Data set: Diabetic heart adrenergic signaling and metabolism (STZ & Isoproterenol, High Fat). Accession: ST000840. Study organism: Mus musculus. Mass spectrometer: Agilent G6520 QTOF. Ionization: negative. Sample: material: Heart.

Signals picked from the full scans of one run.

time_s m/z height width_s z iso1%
121 157.124 4.5e4 15 1 11
121 727.994 4.2e3 16 1 18
121 331.268 3.3e3 17 - -
121 214.145 3.0e3 14 - -
121 226.181 2.7e3 16 - -
121 364.288 1.9e3 15 - -
121 621.323 1.7e3 10 1 39
122 283.265 4.6e4 16 - -
122 255.233 3.7e4 15 - -
122 996.011 2.3e4 17 1 23
122 389.292 9.5e3 18 1 33
122 223.134 3.5e3 16 - -
122 428.340 2.1e3 14 - -
122 364.284 1.9e3 16 - -
123 59.015 9.8e3 18 - -
124 308.296 3.5e3 14 1 34
124 352.322 2.7e3 15 - -
124 270.208 2.4e3 17 - -
124 368.318 2.2e3 14 - -
124 601.259 1.9e3 13 1 40
124 493.232 1.5e3 5 - -
125 256.236 6.4e3 15 1 15
125 391.290 2.3e3 13 - -
125 225.148 1.3e3 12 - -
125 998.017 1.3e3 15 - -
126 336.328 6.8e4 15 1 23
126 417.322 1.5e4 17 - -
126 405.158 9.2e3 12 1 34
126 599.241 4.6e3 16 1 46
126 366.334 3.4e3 17 - -
126 426.357 2.5e3 17 - -
126 329.288 2.4e3 13 - -
126 793.312 2.4e3 14 1 57
126 93.035 2.2e3 14 - -
126 345.283 1.7e3 15 - -
126 563.552 1.5e3 16 1 44
126 364.355 1.4e3 8 - -
127 401.328 7.9e3 5 - -
127 223.029 6.2e3 14 - -
127 297.047 5.6e3 10 1 28
127 551.344 4.9e3 5 1 43
127 641.573 4.6e3 13 1 59
127 239.060 3.7e3 11 - -
127 123.012 3.3e3 18 - -
127 165.041 2.7e3 17 - -
127 371.067 2.4e3 16 - -
127 285.101 2.3e3 7 - -
127 473.387 2.0e3 6 - -
127 405.303 1.9e3 15 - -
127 359.120 1.7e3 11 - -
127 701.591 1.7e3 7 1 58
127 224.028 1.4e3 12 - -
128 258.921 5.5e3 4 - -
128 268.801 3.4e3 5 - -
128 420.286 2.4e3 29 - -
128 92.929 2.2e3 7 - -
128 270.798 2.0e3 6 - -
128 266.803 1.9e3 5 - -
128 186.973 1.7e3 9 - -
128 150.887 1.6e3 5 - -
128 469.210 1.5e3 11 - -
128 152.883 1.4e3 8 - -
129 599.528 5.4e3 7 1 51
129 108.997 5.3e3 19 - -
129 828.645 3.7e3 9 1 52
129 247.043 2.2e3 19 - -
129 509.360 2.1e3 7 1 35
129 627.559 2.1e3 10 1 62
129 136.933 2.0e3 9 - -
129 854.664 1.6e3 11 1 62
129 543.239 1.3e3 13 - -
130 587.319 6.0e3 9 1 52
130 1017.220 2.3e3 6 1 61
130 935.704 1.4e3 8 1 81
130 1165.260 1.4e3 7 1 90
131 393.278 2.6e4 11 1 25
131 365.247 5.6e3 11 - -
131 404.303 4.9e3 11 - -
131 1091.240 1.8e3 11 1 76
131 670.620 1.6e3 16 1 64
131 1015.226 1.6e3 8 1 102
131 406.297 1.5e3 23 1 43
131 739.340 1.4e3 19 - -
131 429.183 1.3e3 16 - -
131 1090.245 1.3e3 12 - -
132 402.314 6.6e3 7 1 36
132 737.569 1.4e3 13 - -
133 712.637 5.6e3 15 - -
133 682.543 2.1e3 11 - -
133 754.556 1.9e3 6 - -
133 755.554 1.7e3 14 1 51
134 714.633 3.4e3 14 - -
134 102.976 2.1e3 14 - -
134 889.963 1.9e3 16 - -
134 698.625 1.8e3 15 - -
134 737.343 1.5e3 12 1 69
134 691.976 1.4e3 17 - -
134 437.291 1.3e3 10 - -
134 427.172 1.3e3 10 - -
135 713.621 3.8e3 15 - -
135 751.572 3.8e3 14 1 62
135 991.953 2.7e3 17 - -
135 715.625 2.0e3 7 - -
136 681.532 4.9e3 15 - -
137 677.550 3.0e4 15 1 53
137 684.606 5.8e3 15 1 53
137 422.300 1.9e3 13 - -
137 739.601 1.8e3 15 - -
137 683.517 1.6e3 12 - -
138 1112.986 2.3e3 18 - -
138 1122.020 1.8e3 17 1 36
138 938.992 1.6e3 16 - -
138 638.212 1.4e3 9 - -
138 613.901 1.4e3 19 - -
139 955.974 5.7e5 15 1 20
139 982.991 2.2e4 16 1 23
139 119.036 2.0e4 22 1 7
139 709.943 7.1e3 16 1 18
139 841.968 4.6e3 15 1 19
139 1159.993 2.5e3 16 - -
139 653.458 2.1e3 13 - -
139 1017.960 2.1e3 15 - -
139 635.213 4.7e3 16 1 54
139 321.076 3.4e3 9 1 22
139 754.564 1.7e3 9 - -
139 438.288 1.5e3 15 - -
140 441.133 3.9e4 10 1 33
140 116.929 1.9e4 15 - -
140 436.283 2.7e3 17 - -
140 117.929 2.3e3 11 - -
140 501.101 2.1e3 6 - -
140 395.097 1.6e3 8 - -
140 1010.004 1.5e3 20 - -
140 521.231 1.5e3 5 - -
141 367.244 2.2e4 4 1 25
141 134.895 1.8e4 22 - -
141 519.112 6.9e3 6 1 41
141 136.892 6.9e3 21 1 11
141 519.216 3.7e3 5 - -
141 461.183 2.8e3 4 - -
141 649.283 2.8e3 5 1 38
141 505.214 2.7e3 4 - -
141 591.248 2.7e3 5 - -
141 575.249 2.5e3 9 - -
141 579.249 2.3e3 4 - -
141 577.251 2.2e3 6 - -
141 135.895 2.2e3 23 - -
141 593.255 2.2e3 5 - -
141 503.219 2.1e3 8 - -
141 633.287 2.1e3 6 - -
141 501.215 2.0e3 5 - -
141 459.185 2.0e3 7 - -
141 691.313 1.9e3 7 - -
141 705.321 1.8e3 5 - -
141 561.247 1.7e3 5 - -
141 559.249 1.7e3 39 - -
141 723.320 1.7e3 4 - -
141 547.239 1.7e3 3 - -
141 387.146 1.6e3 15 - -
141 709.319 1.5e3 7 - -
141 839.377 1.5e3 5 - -
141 765.344 1.5e3 6 - -
141 725.321 1.5e3 4 - -
141 589.253 1.5e3 5 - -
141 781.363 1.4e3 6 - -
141 487.208 1.4e3 15 - -
141 619.276 1.4e3 7 - -
141 463.182 1.3e3 7 - -
141 689.324 1.3e3 7 - -
142 258.921 8.1e3 5 1 16
142 870.622 3.6e3 10 1 51
142 844.605 3.3e3 14 1 65
142 465.126 3.0e3 7 1 45
142 330.919 2.2e3 3 - -
142 327.031 1.8e3 7 - -
142 257.924 1.5e3 5 - -
142 198.954 1.4e3 3 - -
143 391.289 1.5e4 5 1 27
143 331.268 9.9e3 6 1 32
143 405.156 9.2e3 7 1 37
143 211.080 8.0e3 8 1 17
143 59.015 5.8e3 7 - -
143 93.035 4.9e3 9 - -
143 271.102 4.2e3 6 - -
143 465.134 3.5e3 10 - -
143 285.100 2.6e3 36 - -
144 336.327 7.6e3 6 1 22
144 289.059 3.9e3 5 - -
144 157.123 2.5e3 14 - -
145 727.994 1.4e3 15 - -
146 996.010 7.2e3 16 1 25
146 197.808 1.6e3 45 - -
147 673.481 3.9e3 14 1 54
147 699.496 2.5e3 12 1 43
149 723.495 2.9e3 14 1 47
154 794.949 1.4e3 17 - -
160 375.133 1.4e3 18 - -
161 255.089 2.1e3 18 - -
162 248.974 1.3e3 39 - -
163 411.109 2.5e3 17 1 26
165 116.962 1.5e3 164 - -
167 289.060 1.4e3 35 - -
179 421.227 7.0e4 8 1 22
182 351.222 4.2e3 9 1 24
182 241.075 1.7e3 7 1 29
183 321.211 4.3e3 8 1 20
183 395.248 3.8e3 8 1 22
184 337.206 5.0e3 9 1 26
184 381.232 4.4e3 8 1 27
184 439.274 2.5e3 8 1 25
184 483.299 1.6e3 9 - -
184 464.269 1.6e3 7 - -
185 307.195 5.5e3 8 1 18
185 425.259 3.8e3 8 1 20
185 469.284 2.9e3 8 1 27
185 241.073 1.8e3 12 - -
186 323.191 4.1e3 8 1 25
186 367.222 4.0e3 7 1 19
186 513.309 1.8e3 10 1 33
187 293.180 1.9e4 8 1 16
187 411.242 2.6e3 9 1 23
187 455.269 1.6e3 7 1 23
190 309.174 7.8e3 7 1 19
190 353.202 7.0e3 9 - -
190 397.227 5.2e3 8 1 26
190 279.165 4.8e3 8 1 14
190 441.253 3.9e3 9 1 26
190 377.236 2.4e3 9 1 34
190 573.332 1.8e3 10 - -
190 141.017 1.5e3 195 - -
190 617.358 1.4e3 9 - -
191 485.278 2.8e3 11 1 32
191 529.306 2.4e3 9 1 33
192 485.281 2.7e3 10 - -
193 349.206 8.7e3 9 1 21
194 265.149 4.2e4 8 1 14
194 207.070 8.0e3 443 - -
198 339.200 3.4e3 9 1 21
199 134.048 2.2e3 21 - -
200 325.185 1.3e4 9 1 19
200 450.289 1.5e3 12 1 39
204 311.169 1.5e4 9 1 23
210 297.153 5.9e3 8 1 19
215 232.925 1.8e3 59 - -
216 176.046 2.2e3 237 - -
222 313.042 2.8e3 66 - -
222 289.058 1.5e3 23 - -
225 245.044 1.2e4 62 - -
230 251.097 9.6e3 10 1 12
232 289.060 1.4e3 29 - -
234 247.043 6.0e3 72 1 14
235 443.133 2.1e3 290 1 31
235 248.974 2.0e3 31 - -
236 209.068 2.8e3 70 - -
238 249.036 1.4e3 24 - -
253 269.249 4.9e3 13 - -
255 283.265 1.3e5 13 1 20
256 255.234 8.8e4 12 1 18
259 297.247 3.4e3 15 1 21
260 271.101 1.5e3 170 - -
261 241.218 3.0e3 13 - -
264 289.063 1.4e3 9 - -
269 227.203 6.7e3 12 1 19
275 311.296 1.6e3 21 - -
277 289.058 1.4e3 21 - -
290 199.171 2.4e3 14 - -
292 232.925 2.2e3 288 - -
307 208.935 1.5e3 45 - -
308 233.001 1.3e3 63 - -
315 116.964 1.3e3 13 - -
315 285.102 1.3e3 9 - -
320 313.181 2.0e3 14 1 30
328 171.139 2.0e3 15 - -
342 315.254 1.5e3 15 - -
344 116.962 1.3e3 55 - -
346 176.897 1.6e3 43 - -
354 157.124 1.4e4 14 1 13
363 233.001 1.4e3 78 - -
363 208.072 1.3e3 31 - -
364 285.100 1.6e3 96 - -
372 285.102 1.5e3 30 - -
384 116.964 1.4e3 13 - -
390 141.017 1.3e3 98 - -
392 469.365 1.3e3 17 - -
393 143.108 5.6e3 14 - -
395 289.060 1.6e3 57 - -
404 271.102 1.5e3 88 - -
414 208.071 1.4e3 112 - -
416 285.100 1.4e3 35 1 32
423 233.002 1.3e3 40 - -
429 136.935 1.4e3 32 - -
430 248.974 1.3e3 90 - -
433 129.092 2.8e3 12 - -
435 270.208 2.1e3 15 - -
436 271.099 1.3e3 11 - -
445 176.897 1.4e3 86 - -
446 175.044 1.4e4 491 - -
455 285.100 1.6e3 63 1 25
468 115.077 4.4e3 10 - -
471 176.046 2.2e3 205 - -
472 247.044 1.8e3 15 - -
477 271.102 1.6e3 26 - -
480 264.159 1.3e3 12 - -
482 278.153 2.5e3 13 - -
482 300.135 1.6e3 12 - -
482 225.151 1.3e3 9 - -
483 242.177 5.7e4 11 1 16
484 233.002 1.6e3 45 - -
488 233.000 1.6e3 9 - -
495 247.047 1.8e3 32 - -
500 285.100 1.6e3 76 - -
510 228.161 5.5e3 12 1 13
518 959.974 1.5e3 154 - -
521 247.048 1.6e3 19 - -
524 121.030 3.0e3 11 - -
524 233.002 1.5e3 35 - -
524 331.268 1.4e3 22 - -
525 571.498 1.4e3 70 1 54
540 331.270 1.3e3 10 - -
541 214.145 3.1e3 10 1 14
544 248.973 1.4e3 218 - -
553 233.002 1.5e3 48 - -
556 233.044 1.4e3 49 - -
560 258.849 1.3e3 32 - -
575 238.886 1.3e3 58 - -
578 198.893 1.7e3 78 - -
582 122.968 4.8e3 68 - -
582 116.965 2.4e3 209 - -
582 246.899 2.1e3 59 - -
582 256.853 1.3e3 62 - -
583 188.940 3.2e3 54 - -
583 180.928 1.4e3 69 - -
586 141.017 4.3e3 180 - -
597 325.031 1.4e3 26 1 26
599 210.932 1.3e3 14 - -
600 208.935 2.7e3 15 - -
600 92.929 2.3e3 21 - -
601 232.925 4.0e3 14 - -
601 258.920 2.3e3 15 - -
601 286.911 1.8e3 16 - -
601 94.926 1.5e3 27 - -
604 443.132 2.5e3 227 - -
613 188.940 2.8e3 47 - -
613 246.898 1.7e3 40 - -
613 176.983 1.5e3 186 - -
620 959.974 1.4e3 330 - -
644 437.087 1.7e3 11 - -
645 437.091 1.5e3 11 - -
672 635.209 1.7e3 234 1 55
683 247.043 3.8e3 233 - -
685 442.136 1.8e3 235 - -
691 197.808 2.0e3 234 - -
700 274.053 2.1e3 207 - -
703 210.932 1.5e3 38 - -
704 116.965 1.8e3 108 - -
709 195.811 1.7e3 214 - -
716 288.910 1.5e3 32 - -
719 249.038 1.6e3 111 - -
720 345.091 2.2e3 190 - -
727 160.842 1.6e3 189 - -
760 325.026 2.6e3 80 - -
761 487.282 1.5e3 75 - -
785 421.228 1.4e3 50 - -
786 443.132 1.5e3 63 - -
794 292.890 1.3e3 15 - -
806 447.275 1.3e3 77 - -
809 162.839 1.4e3 209 - -
812 461.276 1.9e3 79 - -
815 325.024 1.9e3 4 - -
818 287.913 1.3e3 64 - -
839 345.091 1.5e3 26 - -
849 292.893 2.0e3 60 - -
853 194.907 6.2e3 431 - -
854 195.907 1.5e3 20 - -
858 540.055 8.4e4 10 1 18
858 662.103 7.6e3 12 1 31
858 720.061 4.1e3 11 1 28
859 562.037 8.5e3 10 1 23
863 176.897 1.6e3 156 - -
865 174.956 1.7e3 52 - -
869 174.956 1.8e3 126 - -
869 447.275 1.5e3 67 - -
875 310.903 1.5e3 29 - -
881 325.025 2.2e3 75 - -
887 364.890 1.5e3 74 - -
891 176.897 1.3e3 23 - -
905 176.898 1.5e3 12 - -
913 503.278 1.4e3 66 - -
918 176.897 1.4e3 11 - -
924 272.884 2.4e3 341 - -
932 255.234 1.5e3 94 - -
940 463.277 1.4e3 45 - -
941 325.024 2.3e3 149 - -
941 176.900 1.3e3 22 - -
942 198.955 1.6e3 152 - -
947 176.897 1.3e3 31 - -
967 503.278 1.4e3 97 - -
968 297.824 1.5e3 76 - -
975 449.291 1.8e3 259 - -
990 176.898 1.4e3 82 - -
